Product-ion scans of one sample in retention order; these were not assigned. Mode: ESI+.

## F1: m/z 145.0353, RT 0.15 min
122.019[999]; 84.960[844]; 121.966[266]; 102.970[144]; 97.008[83]; 85.963[36]; 104.009[31]; 120.981[25]; 103.956[21]; 62.930[20]

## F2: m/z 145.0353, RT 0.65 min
122.019[999]; 84.960[660]; 121.966[253]; 102.970[116]; 97.008[61]; 120.981[20]

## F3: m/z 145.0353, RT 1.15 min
122.019[999]; 84.960[711]; 121.966[203]; 102.970[137]; 97.008[77]; 62.930[24]; 120.981[22]

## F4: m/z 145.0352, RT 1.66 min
122.019[999]; 84.960[765]; 121.966[181]; 102.970[141]; 97.008[70]; 85.963[30]; 120.981[26]; 100.112[21]

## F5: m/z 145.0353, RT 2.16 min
122.019[999]; 84.960[547]; 121.966[254]; 102.970[93]; 97.008[76]; 62.930[46]; 104.009[24]

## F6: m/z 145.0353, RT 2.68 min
122.019[999]; 84.960[443]; 121.966[339]; 102.970[81]; 97.008[75]; 62.930[60]; 103.956[43]; 120.981[23]; 104.009[21]

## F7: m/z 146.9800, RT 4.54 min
123.965[999]; 124.015[362]; 64.928[198]; 105.954[97]; 122.019[39]; 146.980[25]; 121.966[23]

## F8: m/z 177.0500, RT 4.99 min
149.024[999]; 119.049[104]; 135.044[84]; 134.096[57]; 88.022[43]

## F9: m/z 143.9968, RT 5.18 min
79.018[999]; 121.966[668]; 88.023[467]; 84.960[379]; 122.019[217]; 70.013[207]; 62.930[106]; 103.956[84]; 56.965[83]; 102.971[65]; 120.024[63]; 60.958[45]

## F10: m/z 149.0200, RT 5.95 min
149.024[999]; 105.034[244]; 121.029[90]; 80.948[55]; 71.889[42]

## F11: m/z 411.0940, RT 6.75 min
411.094[999]; 80.948[248]; 351.176[74]; 212.162[63]; 282.977[59]

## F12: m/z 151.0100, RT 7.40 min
87.004[999]; 88.004[420]; 113.964[259]; 97.010[256]

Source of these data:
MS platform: Q Exactive
Run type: blank
Data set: ONR Primary - Rat - fecal
